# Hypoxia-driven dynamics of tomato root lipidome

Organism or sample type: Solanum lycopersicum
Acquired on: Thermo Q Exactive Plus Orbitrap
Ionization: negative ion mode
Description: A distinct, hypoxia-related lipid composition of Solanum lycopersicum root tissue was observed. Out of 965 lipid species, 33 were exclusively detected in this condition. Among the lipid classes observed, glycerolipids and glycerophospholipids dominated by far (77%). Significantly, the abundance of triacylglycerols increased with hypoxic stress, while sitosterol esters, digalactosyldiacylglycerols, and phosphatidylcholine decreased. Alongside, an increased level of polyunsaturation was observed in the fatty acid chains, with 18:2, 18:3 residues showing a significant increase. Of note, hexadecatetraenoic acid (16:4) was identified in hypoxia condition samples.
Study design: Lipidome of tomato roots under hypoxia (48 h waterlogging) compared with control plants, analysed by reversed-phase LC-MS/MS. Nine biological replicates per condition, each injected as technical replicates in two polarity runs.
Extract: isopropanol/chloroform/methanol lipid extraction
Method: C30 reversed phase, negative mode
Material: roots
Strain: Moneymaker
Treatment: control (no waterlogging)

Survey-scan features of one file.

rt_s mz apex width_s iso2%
142 489.1974 5.9e4 37 -
144 151.9879 1.8e5 140 -
144 438.2631 1.6e5 24 -
144 206.9723 1.4e5 133 -
144 529.3049 9.0e4 14 -
145 397.1959 3.1e5 27 -
145 148.9381 1.6e5 109 -
145 297.2438 9.6e4 22 -
145 241.9136 9.4e4 67 -
147 146.9224 5.0e5 328 -
147 115.9154 2.1e5 53 -
147 112.9802 8.2e4 19 -
147 283.1707 6.9e4 22 -
147 201.8490 6.4e4 65 -
147 251.1655 5.7e4 24 -
148 502.2064 1.4e5 32 -
148 388.2710 8.5e4 26 -
148 107.9250 6.2e4 85 -
150 579.2517 3.0e5 30 -
150 511.2641 2.8e5 29 -
150 571.2895 1.9e5 14 -
150 626.2439 1.2e5 30 -
150 171.9310 6.2e4 34 -
153 100.9246 6.1e5 30 -
153 112.9464 5.8e4 16 -
155 369.2074 2.3e5 30 -
155 483.2004 6.7e4 29 -
156 398.1992 9.4e4 26 -
156 147.0552 5.6e4 58 -
158 474.0237 3.9e5 29 18
158 467.2387 2.4e5 29 -
158 115.9159 2.0e5 18 -
158 373.1232 9.0e4 13 -
158 471.2930 7.2e4 24 -
159 371.2234 2.4e5 29 -
159 115.9595 2.0e5 34 -
159 131.0600 1.4e5 29 -
159 144.9783 1.2e5 45 -
159 269.2126 9.4e4 37 -
159 415.2243 6.3e4 81 -
161 467.2057 1.3e5 18 -
163 100.9246 5.7e5 10 -
163 548.3003 9.5e4 27 -
163 513.1955 7.6e4 14 -
163 163.1115 5.8e4 27 -
164 583.2797 9.8e4 22 -
164 144.9309 5.6e4 30 -
166 116.9321 8.3e4 11 -
167 488.1940 1.9e5 38 -
169 337.2061 3.4e5 37 -
169 483.2736 1.7e5 35 -
169 158.9679 1.0e5 65 -
171 331.1854 6.2e5 25 -
171 115.9159 1.9e5 16 -
171 116.9238 1.4e5 14 -
171 443.3496 8.6e4 16 -
171 112.9802 8.4e4 29 -
172 411.2546 1.7e5 11 -
172 480.2735 9.7e4 14 -
172 328.0988 7.0e4 19 -
172 300.1038 6.3e4 13 -
174 344.0937 4.5e5 21 -
174 299.0959 3.2e5 21 -
174 417.2288 9.5e4 24 -
174 147.0552 7.2e4 11 -
174 440.0937 6.7e4 19 -
175 115.9153 2.3e5 29 -
175 518.1834 1.1e5 13 -
175 585.3053 9.0e4 18 -
177 287.9039 1.4e5 104 -
177 299.2595 1.2e5 29 -
177 158.9684 1.0e5 67 -
177 445.1782 8.4e4 24 -
177 666.0608 6.4e4 33 -
180 390.2866 8.2e4 14 -
180 699.3815 7.2e4 25 -
182 144.9167 1.5e5 72 -
182 148.9380 1.4e5 121 -
182 113.0240 8.5e4 14 -
183 115.8798 1.6e5 22 -
185 517.2533 9.7e4 22 -
187 513.3328 1.6e5 16 -
187 144.9796 1.2e5 13 -
188 453.2540 2.3e5 16 -
188 217.8536 1.7e5 226 -
188 116.9309 8.8e4 53 -
188 527.3486 7.3e4 16 -
190 144.9588 7.9e4 35 -
190 345.2078 6.8e4 14 -
190 577.3474 6.0e4 16 -
190 558.1019 5.8e4 14 -
191 381.2321 2.8e5 18 -
191 159.0388 1.0e5 43 -
191 488.2456 6.9e4 27 -
193 369.2438 5.3e5 16 -
193 469.2212 2.2e5 21 -
193 115.9153 2.0e5 13 -
193 515.2108 9.4e4 19 -
193 391.2707 6.8e4 18 -
193 489.2781 6.2e4 17 -
195 115.9160 1.8e5 14 -
195 112.9884 1.1e5 40 -
195 483.2366 7.1e4 13 -
196 615.2518 9.4e4 17 -
196 428.1302 8.3e4 17 -
196 159.0411 7.8e4 37 -
196 432.2970 5.6e4 27 -
198 572.3846 2.1e5 27 -
198 158.9677 1.1e5 41 -
198 158.9090 9.6e4 22 -
198 112.9804 7.6e4 16 -
199 444.1250 4.3e5 19 8
199 566.3468 1.1e5 30 -
199 497.2894 8.4e4 21 -
201 399.1272 2.0e5 17 -
201 299.2019 1.6e5 17 -
201 144.8660 1.2e5 32 -
201 439.2857 1.2e5 13 -
202 355.2283 4.0e5 25 -
202 158.9814 1.1e5 29 -
202 158.9809 8.4e4 51 -
204 115.9152 1.9e5 27 -
204 159.9817 7.2e4 27 -
204 204.9400 6.1e4 65 -
204 539.2957 5.9e4 29 -
204 158.9837 5.8e4 14 -
204 112.9897 5.6e4 32 -
206 130.9278 4.8e5 169 -
206 484.3319 4.3e5 16 -
206 425.2583 3.7e5 8 -
206 493.2899 3.6e5 33 -
206 409.2269 1.4e5 13 -
206 116.9315 9.5e4 56 -
206 470.2247 9.1e4 16 -
206 369.2842 5.8e4 19 -
206 557.3376 5.7e4 8 -
207 487.2429 2.3e5 21 -
207 257.2124 1.1e5 13 -
207 558.3624 1.1e5 21 -
207 473.2830 9.7e4 16 -
207 307.9044 7.1e4 27 -
207 306.9064 6.8e4 19 -
207 333.8562 6.5e4 19 -
207 228.9054 6.4e4 38 -
207 633.2686 5.9e4 10 -
209 342.8551 3.3e5 21 -
209 545.2844 8.0e4 11 -
209 634.2670 6.6e4 8 -
209 181.8887 6.5e4 29 -
209 195.9306 6.0e4 65 -
210 163.8964 1.9e5 24 -
210 137.8907 1.2e5 24 -
210 325.0588 1.1e5 11 -
210 261.9142 1.0e5 17 -
210 129.9352 8.7e4 19 -
210 503.3383 7.7e4 14 -
210 534.2149 6.7e4 8 -
210 162.9302 6.6e4 83 -
210 257.8193 5.8e4 22 -
212 341.8575 3.8e5 17 -
212 557.3589 3.7e5 21 -
212 219.1661 3.6e5 17 -
212 524.2997 2.3e5 16 -
212 469.2838 2.2e5 14 -
212 113.0231 2.0e5 18 -
212 119.9231 2.0e5 431 -
212 368.2810 1.5e5 22 -
212 343.8529 1.1e5 21 -
212 144.9157 1.0e5 13 -
212 116.9678 9.3e4 19 -
212 821.4184 8.2e4 24 -
212 150.8885 7.4e4 35 -
212 176.9125 7.3e4 13 -
212 145.0397 7.2e4 24 -
214 219.2803 3.9e5 17 -
214 219.1576 9.1e4 17 -
214 159.1017 8.4e4 29 -
214 391.2063 7.6e4 27 -
214 225.1129 7.5e4 27 -
214 323.8851 6.4e4 10 -
215 219.1639 5.2e5 17 -
215 293.8700 2.6e5 30 -
215 193.9308 8.6e4 41 -
215 204.1512 7.9e4 19 -
215 219.1440 7.4e4 17 -
215 169.8627 6.2e4 21 -
217 216.8534 6.0e5 508 -
217 257.9086 2.5e5 62 -
217 179.8915 2.0e5 32 -
217 504.1675 1.5e5 13 -
217 435.2423 1.4e5 19 -
217 279.0724 1.4e5 22 -
217 213.9182 1.4e5 41 -
217 513.3102 1.2e5 19 -
217 371.1722 1.1e5 19 -
217 335.9124 9.6e4 51 -
217 570.2686 8.0e4 13 -
217 165.8936 7.4e4 24 -
217 371.8859 7.0e4 22 -
217 217.8652 6.7e4 14 -
217 260.9166 6.7e4 24 -
217 115.9405 6.5e4 46 -
217 331.8286 5.8e4 19 -
217 242.1763 5.8e4 38 -
217 535.1732 5.7e4 24 -
218 173.0811 5.9e5 16 -
218 137.0233 5.6e5 11 -
218 197.8073 5.5e5 14 -
218 195.8103 3.7e5 14 -
218 219.1840 3.7e5 17 -
218 131.0338 3.7e5 13 -
218 117.0180 3.5e5 16 -
218 159.0653 3.4e5 19 -
218 319.8174 3.2e5 14 108
218 199.8044 3.2e5 13 -
218 205.8391 2.8e5 13 -
218 207.8362 2.5e5 14 -
218 201.1126 2.4e5 19 -
218 170.8324 2.2e5 22 -
218 128.9274 2.1e5 167 -
218 173.1175 1.8e5 9 -
218 134.0056 1.8e5 11 -
218 219.1607 1.8e5 17 -
218 188.0281 1.7e5 13 -
218 234.8199 1.6e5 25 -
218 340.8597 1.6e5 22 -
218 153.8676 1.6e5 21 -
218 215.1288 1.3e5 10 -
218 183.8972 1.2e5 14 -
218 211.0970 1.1e5 17 -
218 490.7861 1.1e5 17 -
218 267.1603 9.6e4 22 -
218 230.9863 9.5e4 21 -
218 329.8462 9.5e4 25 -
218 215.8681 9.3e4 16 -
218 112.9978 9.3e4 21 -
218 236.1053 9.1e4 14 -
218 251.0412 8.5e4 24 -
218 491.7836 7.5e4 24 -
218 580.3627 7.5e4 13 -
218 165.8364 7.3e4 19 -
218 161.9344 7.0e4 16 -
218 201.8014 7.0e4 10 -
218 253.1447 6.8e4 22 -
218 312.7687 6.7e4 8 -
218 339.1814 6.5e4 17 -
218 227.1285 6.4e4 11 -
218 151.0042 6.3e4 22 -
218 329.1331 6.1e4 37 -
218 141.0183 5.9e4 33 -
218 128.0340 5.8e4 30 -
218 139.9069 5.6e4 11 -
220 219.0716 3.5e5 13 -
220 135.8936 3.0e5 32 -
220 131.0602 2.6e5 30 -
220 234.1577 1.7e5 29 -
220 488.1941 1.2e5 11 -
220 666.2293 1.1e5 19 -
220 332.8267 8.5e4 24 -
220 537.3281 8.4e4 16 -
220 617.3790 6.7e4 22 -
220 289.8466 5.8e4 56 -
220 219.0596 5.7e4 16 -
220 197.0813 5.7e4 37 -
222 209.0385 1.9e5 19 -
222 168.8353 1.3e5 21 -
222 112.9885 8.4e4 24 -
222 323.8113 8.3e4 19 -
222 111.0075 7.1e4 48 -
222 163.8393 6.7e4 22 -
222 135.9013 6.4e4 33 -
222 209.8334 5.8e4 17 -
222 177.0912 5.6e4 13 -
225 132.8990 1.5e5 30 -
225 172.8294 1.0e5 21 -
225 295.8669 9.5e4 32 -
225 116.0341 6.9e4 32 -
226 115.9151 2.0e5 27 -
226 277.8749 1.4e5 25 -
226 116.9233 1.3e5 25 -
226 144.9163 1.2e5 33 -
226 112.9797 8.4e4 17 -
226 134.8956 6.7e4 21 -
226 445.8208 6.6e4 24 -
226 155.8647 6.4e4 22 -
228 115.8789 2.0e5 25 -
228 144.8658 1.2e5 32 -
228 443.8235 9.2e4 21 -
228 241.9134 7.4e4 48 -
228 132.8725 5.8e4 59 -
230 244.8486 2.1e5 111 -
230 146.9302 1.4e5 100 -
230 299.7765 8.9e4 125 -
231 100.9245 6.6e5 22 -
231 466.2941 5.0e5 30 -
231 116.9312 1.0e5 33 -
233 269.2125 5.9e4 41 -
234 101.9400 3.0e5 240 -
234 158.9815 7.6e4 21 -
234 132.9271 6.1e4 29 -
236 531.3054 1.1e5 17 -
236 214.8589 8.6e4 49 -
236 112.9805 7.8e4 22 -
237 119.9307 7.9e4 44 -
241 200.8512 3.6e5 125 -
241 215.8456 1.4e5 101 -
242 115.9604 1.9e5 21 -
242 144.9796 1.1e5 29 -
244 163.9209 8.0e4 79 -
244 305.8970 7.3e4 54 -
245 100.9246 6.3e5 25 -
245 116.9313 1.0e5 84 -
245 201.8489 9.2e4 51 -
247 144.8670 9.3e4 24 -
250 193.9311 7.5e4 13 -
252 204.9399 6.7e4 27 -
253 150.9335 7.8e4 40 -
255 835.4336 7.3e4 17 -
255 112.9977 6.4e4 27 -
257 115.9154 2.0e5 25 -
257 373.1052 7.0e4 21 -
258 115.8785 2.1e5 19 -
258 422.1407 1.7e5 22 -
258 116.9238 1.3e5 73 -
258 144.9278 1.2e5 24 -
258 398.2783 5.9e4 22 -
260 132.9276 6.0e4 35 -
261 377.1428 1.2e5 22 -
261 379.1854 6.0e4 13 -
263 271.2281 4.8e5 27 -
263 101.9227 1.7e5 30 -
263 112.9801 9.3e4 30 -
263 158.9800 8.6e4 59 -
263 132.9170 5.6e4 21 -
264 130.9278 4.5e5 46 -
264 524.2284 1.3e5 25 -
264 453.2264 1.2e5 24 -
264 158.9679 1.1e5 37 -
264 112.9462 1.0e5 13 -
264 158.9108 9.3e4 22 -
264 159.0414 6.6e4 14 -
266 467.2706 3.3e5 17 -
266 117.9239 2.7e5 81 -
266 163.0325 2.6e5 25 -
266 116.9677 9.8e4 60 -
266 545.2481 5.7e4 13 -
268 455.2378 4.9e5 22 -
268 569.2150 2.1e5 25 -
268 115.9594 2.0e5 46 -
268 159.0387 9.8e4 38 -
268 581.2635 8.5e4 24 -
268 143.9358 6.7e4 65 -
268 116.8872 6.3e4 11 -
268 509.1570 6.1e4 13 -
268 328.1355 5.7e4 21 -
269 523.2250 4.9e5 24 -
269 397.2750 2.1e5 24 -
271 100.9246 5.4e5 13 -
271 504.2042 4.3e5 27 -
272 113.0231 1.7e5 38 -
272 618.1968 8.3e4 25 -
274 115.9152 1.7e5 21 -
274 471.3807 1.4e5 29 -
274 112.9801 8.3e4 27 -
276 579.3266 3.0e5 29 9
276 737.3967 5.7e4 35 -
277 372.1248 5.8e5 22 -
277 327.1272 4.1e5 24 -
277 647.3142 3.7e5 24 -
277 693.3041 2.8e5 27 14
277 486.1025 8.5e4 11 -
280 370.1306 8.8e4 21 -
282 415.8815 1.0e5 119 -
282 144.8670 9.8e4 22 -
284 115.9153 1.8e5 27 -
284 158.9684 1.1e5 35 -
287 446.1406 6.7e4 21 -
287 473.2094 6.4e4 22 -
288 359.2167 5.6e5 24 -
288 193.9308 7.7e4 35 -
290 100.9246 6.0e5 22 -
290 115.8792 2.0e5 22 -
290 112.9450 1.1e5 11 -
290 132.8728 6.0e4 35 -
291 144.9283 1.3e5 40 -
291 401.8809 1.1e5 32 -
291 568.3624 8.6e4 19 -
291 370.2964 7.6e4 11 -
293 301.9042 1.3e5 117 -
295 481.2844 2.7e5 11 -
295 564.9710 6.5e4 24 -
295 437.2705 6.3e4 22 -
298 115.9598 2.2e5 24 -
298 560.9766 6.2e4 9 -
298 452.1509 5.9e4 21 -
299 398.1405 1.9e5 11 -
299 353.1428 1.4e5 13 -
299 112.9801 9.7e4 24 -
299 562.9740 7.8e4 55 -
299 158.9110 7.6e4 11 -
